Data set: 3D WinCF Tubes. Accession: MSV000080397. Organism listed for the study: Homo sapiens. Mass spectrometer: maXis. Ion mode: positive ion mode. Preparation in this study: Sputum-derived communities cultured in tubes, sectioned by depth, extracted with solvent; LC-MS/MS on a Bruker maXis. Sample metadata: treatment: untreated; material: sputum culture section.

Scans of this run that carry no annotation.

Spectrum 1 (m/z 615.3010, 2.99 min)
Big peaks (> 25 %): 116.067,127.083,155.081,173.088,268.136,286.140,288.143,383.191,384.198,410.173,424.205,440.215,472.734,615.305. Mid-size peaks (5–25 %): 200.137,214.134,215.141,287.143,325.162,408.706,557.757,572.305.

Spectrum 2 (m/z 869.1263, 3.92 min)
Big peaks (> 25 %): 109.074,147.112,159.108,187.121,236.106,319.261,413.231,435.934,457.171,478.196,556.244,641.875,650.227,652.337,673.206,683.281,730.057,848.632,850.336,855.869,856.870,869.120.

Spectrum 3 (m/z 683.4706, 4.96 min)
Big peaks (> 25 %): 353.229. Mid-size peaks (5–25 %): 44.961,91.050,132.984,172.106,183.112,189.059,200.139,202.107,215.106,335.223,342.181,351.217,353.086,353.279,354.046,354.236,375.210,402.879,410.194,551.108,595.236.

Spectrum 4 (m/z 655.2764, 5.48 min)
Big peaks (> 25 %): 409.160,655.275. Mid-size peaks (5–25 %): 129.099,145.049,187.088,227.115,229.099,270.917,290.793,291.071,314.177,353.997,354.944,364.221,370.136,373.141,396.952,411.164,470.809,481.008,570.222,653.409.

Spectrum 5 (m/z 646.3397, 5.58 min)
Big peaks (> 25 %): 260.164. Mid-size peaks (5–25 %): 116.065,141.105,153.087,189.103,201.133,214.803,215.135,216.063,216.128,302.198,357.206,380.224,410.165,432.967,441.935,472.938,482.230,491.097,497.182,501.936,643.261.

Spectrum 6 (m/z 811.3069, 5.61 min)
Big peaks (> 25 %): 425.135,426.135. Mid-size peaks (5–25 %): 138.903,171.111,199.108,205.068,238.062,288.996,369.987,378.092,409.164,424.468,427.139,428.841,441.246,475.986,479.880,598.340,626.980,636.317,642.822,685.122.

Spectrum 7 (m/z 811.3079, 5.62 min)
Big peaks (> 25 %): 425.137. Mid-size peaks (5–25 %): 84.078,86.097,159.087,183.150,213.090,225.130,274.097,327.174,335.234,409.164,410.168,423.015,426.142,426.859,427.138,472.354,491.110,495.043,572.556,588.331,635.670.

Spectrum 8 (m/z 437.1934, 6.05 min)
Big peaks (> 25 %): 437.193. Mid-size peaks (5–25 %): 102.091,119.082,120.107,130.086,146.025,176.129,185.991,193.062,238.936,249.065,252.105,264.962,303.079,303.113,308.003,323.000,324.020,341.270,379.213,383.218. Small peaks (≤ 5 %): 129.050.

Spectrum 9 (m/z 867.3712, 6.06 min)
Big peaks (> 25 %): 453.167,454.166. Mid-size peaks (5–25 %): 48.064,106.046,136.073,142.065,218.131,287.200,337.235,425.410,437.190,451.248,452.038,453.246,453.353,455.166,456.174,482.911,495.317,606.286,680.451,692.833.

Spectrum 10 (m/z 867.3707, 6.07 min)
Big peaks (> 25 %): 453.168,454.170. Mid-size peaks (5–25 %): 437.201,455.167.

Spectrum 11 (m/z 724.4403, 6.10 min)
Big peaks (> 25 %): 437.195,438.197. Mid-size peaks (5–25 %): 163.117,313.322,439.201,454.166. Small peaks (≤ 5 %): 128.087,129.099,195.078,207.063,228.071,303.119,418.001,431.120,432.446,439.281,572.203,705.316.

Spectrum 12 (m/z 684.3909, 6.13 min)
Big peaks (> 25 %): 270.184,271.189. Mid-size peaks (5–25 %): 80.997,204.090,271.232,437.193,440.912,452.001. Small peaks (≤ 5 %): 153.092,262.081,266.003,272.248,355.139,432.240,497.031,499.325,564.144,602.144,652.393.

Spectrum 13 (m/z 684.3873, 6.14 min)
Big peaks (> 25 %): 270.186,437.190. Mid-size peaks (5–25 %): 102.087,119.081,136.933,142.006,158.900,201.066,226.092,247.133,269.137,271.187,271.277,272.031,272.194,274.980,334.725,370.213,409.245,454.171,560.335,577.943.

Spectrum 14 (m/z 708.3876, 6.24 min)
Big peaks (> 25 %): 437.195,438.197. Mid-size peaks (5–25 %): 110.069,135.078,234.115,260.843,274.117,296.985,297.245,314.019,329.248,337.144,337.355,362.920,395.998,414.222,416.754,437.113,441.843,497.865,671.412,699.095.

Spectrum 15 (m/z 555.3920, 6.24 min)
Big peaks (> 25 %): 272.202,284.202,285.203. Mid-size peaks (5–25 %): 172.070,211.101,270.186,271.188,273.205,286.277,435.187. Small peaks (≤ 5 %): 87.042,113.927,123.135,124.935,131.004,167.961,175.128,202.093,225.169,237.020,250.904,274.199.

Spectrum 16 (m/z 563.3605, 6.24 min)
Big peaks (> 25 %): 272.213,292.170,294.183,295.188. Mid-size peaks (5–25 %): 140.998,158.021,167.976,237.109,238.242,263.083,273.205,276.082,291.200,292.215,294.141,354.046,374.178,393.940,396.853,397.019,435.224,542.930.

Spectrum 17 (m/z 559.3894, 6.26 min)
Big peaks (> 25 %): 272.201,288.196. Mid-size peaks (5–25 %): 270.184,273.205,284.201,289.199,294.180. Small peaks (≤ 5 %): 104.049,109.027,234.088,243.140,263.251,276.066,285.202,298.910,340.287,352.111,497.311.

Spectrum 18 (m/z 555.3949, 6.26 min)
Big peaks (> 25 %): 272.201,284.201. Mid-size peaks (5–25 %): 82.948,141.027,159.065,166.157,175.097,204.065,220.056,226.953,252.304,268.225,270.185,271.188,273.206,284.267,285.204,288.195,294.183,312.264,441.292,514.808.

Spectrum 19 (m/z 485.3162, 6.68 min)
Big peaks (> 25 %): 485.318. Mid-size peaks (5–25 %): 69.948,156.085,172.092,173.127,176.948,190.014,242.157,244.164,245.025,250.107,262.103,280.236,301.103,303.231,320.875,325.998,381.318,393.269,419.182,431.305,467.209.

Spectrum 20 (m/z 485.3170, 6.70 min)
Big peaks (> 25 %): 485.315. Mid-size peaks (5–25 %): 114.057,123.115,159.095,172.074,173.020,174.093,202.157,242.019,244.170,264.927,269.966,270.028,287.008,316.122,316.146,355.213,358.202,362.981,392.284,401.183,481.191.

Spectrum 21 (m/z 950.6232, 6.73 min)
Big peaks (> 25 %): 496.340,497.343,518.323. Mid-size peaks (5–25 %): 105.112,184.068,192.080,339.302,431.858,454.304,459.241,475.435,477.274,478.328,495.122,496.060,496.434,498.260,499.240,634.386,693.240,913.190,947.721.

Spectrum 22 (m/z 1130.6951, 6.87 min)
Big peaks (> 25 %): 462.293,480.307. Mid-size peaks (5–25 %): 339.287,340.289,419.262,481.309,482.316,483.356. Small peaks (≤ 5 %): 124.016,673.369.

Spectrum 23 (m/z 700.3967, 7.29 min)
Big peaks (> 25 %): 86.093,138.059,141.128,154.132,163.056,164.919,168.038,230.120,232.036,265.283,284.743,285.213,315.099,324.171,370.890,396.995,407.278,419.306,501.953,531.082,553.330,700.392.

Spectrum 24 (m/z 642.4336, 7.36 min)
Big peaks (> 25 %): 301.141,364.283. Mid-size peaks (5–25 %): 121.078,302.145,327.238,348.235,364.334,365.285,366.289,416.223,526.289,639.404. Small peaks (≤ 5 %): 97.102,111.045,145.104,173.012,301.038,301.204,331.152,366.740,527.301,580.359.

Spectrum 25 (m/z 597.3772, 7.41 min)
Big peaks (> 25 %): 319.225. Mid-size peaks (5–25 %): 111.081,177.110,301.143,319.279,320.227,595.376. Small peaks (≤ 5 %): 102.091,117.089,134.094,140.070,173.020,243.292,309.953,321.226,378.196,447.217,505.412.

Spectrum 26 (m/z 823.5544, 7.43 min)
Big peaks (> 25 %): 527.317,528.319. Mid-size peaks (5–25 %): 102.053,104.107,146.983,184.072,190.922,279.225,317.941,319.222,342.308,366.145,400.174,415.205,415.233,483.133,525.913,526.284,557.359,573.563,659.888,767.571.

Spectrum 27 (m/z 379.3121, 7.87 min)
Big peaks (> 25 %): 182.086,195.090,379.311. Mid-size peaks (5–25 %): 141.076,176.064,183.091,184.997,189.168,197.113,211.130,231.183,277.206,311.060,328.840,343.215,352.290,356.233,357.739,377.353.

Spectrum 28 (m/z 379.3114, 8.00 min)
Big peaks (> 25 %): 195.088,379.312. Mid-size peaks (5–25 %): 78.921,105.031,113.032,124.116,140.077,157.068,172.085,181.108,182.085,183.083,191.139,195.129,196.105,209.104,216.145,239.106,241.170,258.131,264.267,322.266.

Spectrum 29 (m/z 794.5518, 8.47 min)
Big peaks (> 25 %): 184.073,535.435,536.442,617.515,618.523,635.530,637.530. Mid-size peaks (5–25 %): 149.131,277.219,341.311,495.410,537.445,605.548,606.557,615.496,636.525,658.434,659.446,737.470,739.484,758.527,776.559.

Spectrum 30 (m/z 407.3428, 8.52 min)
Big peaks (> 25 %): 407.342. Mid-size peaks (5–25 %): 89.054,101.071,104.106,107.096,124.083,129.138,130.115,133.080,177.099,182.083,184.072,195.091,195.117,208.094,222.127,264.266,269.248,307.156,333.017,366.314,379.879.

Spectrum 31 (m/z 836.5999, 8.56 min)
Big peaks (> 25 %): 184.073. Mid-size peaks (5–25 %): 185.076,818.599,836.606.

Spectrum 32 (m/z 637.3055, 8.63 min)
Big peaks (> 25 %): 184.074,337.026,393.089,525.185,581.244,582.249,637.308. Mid-size peaks (5–25 %): 117.089,147.114,183.174,186.077,239.047,260.160,298.174,308.299,339.297,394.087,442.273,469.120,495.437,526.190,583.256.

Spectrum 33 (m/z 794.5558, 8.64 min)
Big peaks (> 25 %): 184.073,277.217,495.411,497.409,535.437,605.550,606.549,617.516,618.511,619.523,635.526. Mid-size peaks (5–25 %): 153.033,186.081,224.021,233.027,265.305,268.267,310.320,374.178,599.500,632.540,737.469.

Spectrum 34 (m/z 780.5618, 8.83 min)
Big peaks (> 25 %): 184.072. Mid-size peaks (5–25 %): 99.041,151.145,168.066,186.088,187.082,229.171,257.132,274.018,342.331,383.311,385.162,441.337,521.454,603.525,622.432,639.503,722.444,723.482,744.560,778.518,780.568.

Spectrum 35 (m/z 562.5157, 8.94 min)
Big peaks (> 25 %): 562.514. Mid-size peaks (5–25 %): 139.154,157.060,157.100,184.073,194.096,195.050,216.098,264.274,281.305,302.224,303.210,308.153,313.286,322.140,348.245,358.308,392.386,397.367,423.383,480.323,517.320.

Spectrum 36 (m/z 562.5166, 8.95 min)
Big peaks (> 25 %): 302.206,423.383,562.517. Mid-size peaks (5–25 %): 120.048,164.932,186.232,221.151,264.267,271.968,299.312,301.208,310.303,361.331,392.385,398.368,424.392,470.342,487.328,507.410,519.491,560.441,560.505.

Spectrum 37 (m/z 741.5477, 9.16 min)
Big peaks (> 25 %): 381.298,382.302,385.233,558.485,682.477,741.546. Mid-size peaks (5–25 %): 118.935,165.936,184.073,341.298,383.302,396.309,413.298,539.672,559.482,599.503,600.510,601.513,681.419,682.334,683.480,684.484.

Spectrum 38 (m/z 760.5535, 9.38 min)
Big peaks (> 25 %): 184.073,619.545,623.503. Mid-size peaks (5–25 %): 125.090,149.014,152.009,183.133,185.077,201.079,213.168,277.218,277.230,313.267,339.294,354.277,395.281,413.307,449.410,486.266,603.530,617.533,758.543.

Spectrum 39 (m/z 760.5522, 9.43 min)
Big peaks (> 25 %): 184.073,623.505. Mid-size peaks (5–25 %): 91.050,141.126,151.145,165.126,190.170,244.173,267.174,277.179,282.209,336.297,341.325,354.274,359.267,362.981,368.337,603.531,604.541,617.517,620.541,699.462.

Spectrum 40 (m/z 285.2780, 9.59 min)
Big peaks (> 25 %): 146.058,174.050,175.064,186.055,188.070. Mid-size peaks (5–25 %): 95.081,114.880,130.065,132.080,133.050,134.056,147.066,157.068,170.062,171.043,176.034,176.106,189.072,200.070,202.082,230.105,240.232.

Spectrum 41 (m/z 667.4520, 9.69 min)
Big peaks (> 25 %): 87.040,203.129,523.471,613.488,665.498,667.459. Mid-size peaks (5–25 %): 108.082,117.096,127.085,175.133,188.103,255.255,257.183,260.161,261.166,283.161,338.155,400.149,523.558,542.428,647.405,665.558.

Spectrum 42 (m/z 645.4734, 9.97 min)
Big peaks (> 25 %): 645.476. Mid-size peaks (5–25 %): 99.039,107.086,133.088,144.987,163.084,195.003,205.130,218.054,232.075,236.072,240.237,259.219,278.206,339.282,352.252,355.337,411.277,415.265,502.545,535.290,586.119.

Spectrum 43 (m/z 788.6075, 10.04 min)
Big peaks (> 25 %): 184.072. Mid-size peaks (5–25 %): 97.104,109.099,124.997,131.033,156.078,217.192,267.011,319.218,530.165,542.477,549.482,605.551,606.546,608.819,629.555,726.562,785.323,785.590,786.482,786.582,788.609.

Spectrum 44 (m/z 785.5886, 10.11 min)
Big peaks (> 25 %): 184.073,785.588. Mid-size peaks (5–25 %): 81.068,86.093,87.042,124.088,155.111,195.101,240.247,258.166,259.291,263.237,267.001,291.189,455.119,467.371,468.390,542.477,549.487,666.480,725.555,750.388.

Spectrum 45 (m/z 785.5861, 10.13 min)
Big peaks (> 25 %): 184.073,523.462,666.478,725.546,726.561,785.591. Mid-size peaks (5–25 %): 87.042,121.100,124.088,133.093,144.079,146.983,227.906,261.232,275.211,337.271,489.340,540.172,542.487,549.489,725.356,727.566.

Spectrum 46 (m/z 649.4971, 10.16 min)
Big peaks (> 25 %): 313.278,647.482,647.530,649.497. Mid-size peaks (5–25 %): 93.070,107.071,160.124,163.111,184.076,221.141,224.870,261.225,264.263,299.208,335.219,337.237,351.293,392.239,393.248,510.979,547.551,646.478.

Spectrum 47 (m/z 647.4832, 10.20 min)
Big peaks (> 25 %): 647.487. Mid-size peaks (5–25 %): 99.041,110.108,121.100,135.117,145.128,157.100,181.809,184.071,185.831,275.198,283.277,286.244,296.269,297.193,314.287,332.320,335.217,349.957,362.185,645.472,645.543.

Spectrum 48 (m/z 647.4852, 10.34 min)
Big peaks (> 25 %): 184.071,335.216,645.466,647.480. Mid-size peaks (5–25 %): 121.089,179.144,208.136,241.184,255.233,281.198,317.122,391.323,411.353,503.495,523.390,544.356,548.641,583.518,585.522,629.270,629.499,644.435.

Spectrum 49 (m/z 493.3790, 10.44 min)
Big peaks (> 25 %): 405.326,406.332,433.323. Mid-size peaks (5–25 %): 66.082,148.118,168.069,182.083,204.857,251.877,253.042,254.015,336.377,365.168,382.364,388.356,408.799,434.325,435.329,451.332,452.333,453.335,493.376.

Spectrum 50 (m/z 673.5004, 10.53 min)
Big peaks (> 25 %): 535.474,673.501. Mid-size peaks (5–25 %): 50.922,87.049,95.087,175.141,181.164,208.130,215.172,224.125,236.096,242.154,289.252,335.220,339.282,364.295,391.243,392.245,467.672,490.422,593.504,671.436.

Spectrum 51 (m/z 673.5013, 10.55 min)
Big peaks (> 25 %): 673.497. Mid-size peaks (5–25 %): 98.084,109.099,111.080,111.116,124.087,157.117,166.108,294.168,321.256,335.222,336.218,337.216,391.244,399.251,434.241,535.472,546.398,565.554,669.984,671.475,671.617.

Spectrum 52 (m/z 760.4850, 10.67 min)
Big peaks (> 25 %): 184.072,760.489. Mid-size peaks (5–25 %): 101.071,117.089,138.103,153.161,167.980,197.083,205.198,299.198,327.225,413.210,415.212,478.230,478.269,508.265,564.449,589.487,737.491,756.545,757.556,758.564.

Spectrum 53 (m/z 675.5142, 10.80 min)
Big peaks (> 25 %): 673.496,675.515. Mid-size peaks (5–25 %): 103.049,107.082,151.086,188.100,208.136,260.157,280.229,333.161,337.260,351.249,353.256,419.269,419.346,521.504,535.445,559.557,581.459,605.492,656.561,672.492.

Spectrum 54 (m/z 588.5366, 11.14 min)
Big peaks (> 25 %): 588.541. Mid-size peaks (5–25 %): 87.042,124.094,149.131,217.192,233.021,240.142,247.164,265.250,285.263,292.303,295.048,309.277,310.313,313.270,384.335,420.226,495.299,495.799,503.339,503.432,586.581.

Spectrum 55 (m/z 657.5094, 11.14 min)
Big peaks (> 25 %): 588.529,655.485,657.510. Mid-size peaks (5–25 %): 90.974,97.114,102.067,133.084,135.004,167.086,177.130,260.166,337.267,339.293,341.309,375.251,382.199,448.999,512.995,588.624,589.482,589.535,590.490.

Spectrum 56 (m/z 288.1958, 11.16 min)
Big peaks (> 25 %): 175.061,186.055,188.070,288.198. Mid-size peaks (5–25 %): 93.061,104.049,146.061,147.065,149.982,162.098,166.096,172.073,174.054,175.034,176.065,187.065,189.073,198.088,201.082,216.101,249.209,286.174.

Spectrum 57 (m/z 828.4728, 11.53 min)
Big peaks (> 25 %): 760.482,761.495. Mid-size peaks (5–25 %): 50.921,104.103,124.082,164.011,184.074,201.163,233.176,305.978,338.242,369.413,500.901,510.400,525.182,545.349,554.377,557.391,624.550,641.465,761.353,762.496.

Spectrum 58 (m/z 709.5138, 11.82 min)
Big peaks (> 25 %): 120.964,164.006,549.489,571.467,669.445. Mid-size peaks (5–25 %): 45.964,76.073,123.114,124.086,125.089,165.013,184.067,191.185,254.283,338.376,413.203,433.234,495.310,521.551,550.499,572.471,607.399.

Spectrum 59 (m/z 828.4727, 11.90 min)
Big peaks (> 25 %): 264.266,760.482,761.493,825.589. Mid-size peaks (5–25 %): 101.091,137.095,179.144,197.073,203.124,211.088,225.075,344.972,436.155,464.213,511.414,586.419,630.588,715.660,762.488,767.496,768.587,783.477.

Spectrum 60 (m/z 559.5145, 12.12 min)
Big peaks (> 25 %): 559.516. Mid-size peaks (5–25 %): 81.068,147.016,188.993,211.207,221.922,226.965,233.027,240.022,251.911,261.199,268.820,275.101,285.021,388.320,454.953,491.020,493.005,495.187,498.204,515.321,557.574.

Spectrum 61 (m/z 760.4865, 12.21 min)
Big peaks (> 25 %): 760.487. Mid-size peaks (5–25 %): 117.089,166.106,167.978,185.989,207.174,216.923,241.975,253.951,299.207,327.229,400.062,413.204,424.835,441.241,478.232,479.226,601.536,757.564,757.612,757.670,757.739.

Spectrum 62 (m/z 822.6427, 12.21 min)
Big peaks (> 25 %): 822.641. Mid-size peaks (5–25 %): 87.045,101.071,165.111,184.073,214.011,266.284,311.224,320.178,429.853,430.038,430.298,436.290,582.601,679.999,701.629,734.515,735.458,760.480,761.493,766.205,808.657.

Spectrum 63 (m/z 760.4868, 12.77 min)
Big peaks (> 25 %): 760.485. Mid-size peaks (5–25 %): 87.044,101.071,124.934,167.977,185.988,299.195,322.887,327.223,339.351,341.302,350.970,361.131,362.148,461.311,478.239,479.199,503.352,505.251,549.591,558.566,599.496.
